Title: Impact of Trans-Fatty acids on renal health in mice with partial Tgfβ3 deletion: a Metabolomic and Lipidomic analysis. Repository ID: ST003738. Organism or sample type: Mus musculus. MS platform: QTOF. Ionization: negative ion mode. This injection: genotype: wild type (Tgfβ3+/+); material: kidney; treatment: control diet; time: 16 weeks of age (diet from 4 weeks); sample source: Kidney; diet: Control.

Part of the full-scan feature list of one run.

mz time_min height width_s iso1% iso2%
96.960 34.11 1.2e4 98 - -
265.972 34.11 4.1e3 104 - -
264.966 34.17 8.7e3 109 - -
309.964 34.19 1.6e4 103 - -
152.979 34.19 5.2e3 93 - -
355.029 34.29 1.4e4 96 - -
329.030 34.39 2.2e4 95 23 14
154.991 34.47 4.5e3 24 - -
530.967 34.52 5.1e3 41 - -
223.029 34.56 6.6e3 83 - -
580.964 34.61 4.2e3 42 - -
154.991 34.76 4.0e3 5 - -
215.865 35.37 5.2e3 249 - -
307.856 35.39 4.6e4 239 - -
451.792 35.39 4.7e3 199 - -
453.787 35.41 2.4e4 209 - -
599.717 35.41 1.1e4 167 20 43
671.647 35.42 1.4e4 156 - -
669.652 35.42 4.7e3 155 30 -
817.577 35.44 6.9e3 135 - -
803.597 35.44 6.0e3 152 - -
525.717 35.47 9.6e3 191 - -
673.648 35.47 5.3e3 189 - -
891.577 35.47 4.2e3 122 34 -
258.916 35.49 4.9e3 142 - -
889.507 35.51 4.0e3 127 33 59
819.579 35.52 4.6e3 162 - -
144.868 35.54 5.0e3 155 - -
672.650 35.54 4.2e3 122 - -
146.939 35.56 3.2e5 137 4 -
554.720 35.56 6.9e4 69 17 -
334.864 35.56 1.8e4 117 - -
688.671 35.56 5.2e3 90 - -
916.515 35.56 4.2e3 57 - -
336.860 35.57 1.6e5 112 9 -
100.933 35.57 3.7e4 170 - -
322.880 35.57 1.8e4 93 - -
552.724 35.57 1.5e4 79 17 -
334.789 35.57 1.2e4 120 - -
409.791 35.57 1.2e4 94 - -
702.654 35.57 1.0e4 108 - -
774.582 35.57 5.2e3 97 - -
365.800 35.57 4.5e3 129 32 -
58.959 35.59 9.0e4 150 - -
482.790 35.59 3.2e4 93 16 -
218.869 35.59 3.1e4 163 - -
262.859 35.59 2.3e4 137 - -
130.889 35.59 2.0e4 147 - -
406.794 35.59 1.5e4 104 - -
774.650 35.59 1.2e4 72 - -
410.791 35.59 1.1e4 129 13 -
480.719 35.59 6.5e3 118 - -
172.881 35.59 4.9e3 148 - -
174.878 35.61 2.9e4 168 - -
626.649 35.61 1.3e4 80 - -
686.671 35.61 1.1e4 73 23 -
216.798 35.61 8.1e3 116 11 -
992.510 35.61 4.1e3 47 31 -
628.720 35.62 2.5e4 82 20 -
626.724 35.62 6.2e3 66 - -
480.795 35.62 5.8e3 96 18 -
190.929 35.64 2.1e5 134 5 2
290.798 35.64 2.3e4 114 - -
144.943 35.64 1.8e4 136 - -
700.651 35.64 1.6e4 64 - -
772.580 35.64 1.0e4 63 25 -
704.650 35.64 5.7e3 83 27 49
56.944 35.64 5.5e3 139 - -
1064.442 35.64 5.5e3 56 - -
698.655 35.64 4.7e3 66 26 -
920.577 35.64 4.4e3 58 35 76
102.949 35.66 3.2e5 150 - -
408.789 35.66 8.6e4 107 - -
364.799 35.66 3.5e4 105 - -
918.510 35.66 1.0e4 60 - -
632.718 35.66 7.5e3 83 - -
846.581 35.66 7.4e3 54 - -
920.512 35.66 6.2e3 63 - -
338.862 35.67 2.4e4 111 11 -
188.933 35.67 1.3e4 129 - -
776.650 35.67 1.1e4 63 23 -
848.582 35.67 6.6e3 76 28 72
1066.443 35.67 4.9e3 67 - -
276.804 35.67 4.0e3 108 - -
412.786 35.67 4.0e3 108 - -
172.863 35.69 1.2e4 153 - -
362.804 35.69 6.5e3 103 - -
56.964 35.69 6.2e3 119 - -
244.794 35.69 5.8e3 110 - -
556.722 35.71 2.4e4 116 - -
318.794 35.71 8.0e3 97 - -
336.792 35.71 3.9e3 121 - -
100.953 35.72 2.3e4 138 - -
630.721 35.72 1.3e4 86 - -
103.951 35.72 1.1e4 144 - -
292.871 35.72 5.6e3 105 - -
484.791 35.74 1.4e4 95 - -
340.856 35.76 9.0e3 111 - -
246.806 35.76 4.6e3 96 - -
128.873 35.79 1.5e4 149 - -
288.803 35.79 4.7e3 100 - -
558.718 35.81 1.2e4 87 - -
628.650 35.81 4.2e3 80 - -
778.648 35.82 6.9e3 81 - -
486.787 35.82 6.2e3 105 - -
560.716 35.86 4.7e3 73 - -
439.808 36.16 4.7e3 194 - -
570.715 36.46 5.7e3 189 - -
363.793 36.49 4.2e3 220 - -
352.854 36.52 2.8e4 261 - -
235.928 36.56 8.1e3 108 - -
305.861 36.59 6.7e3 220 - -
171.875 36.71 4.4e3 223 - -
350.858 36.76 4.4e3 137 - -
716.645 36.81 4.7e3 181 - -
235.927 37.96 5.0e3 91 - -
180.990 39.51 4.9e3 8 - -
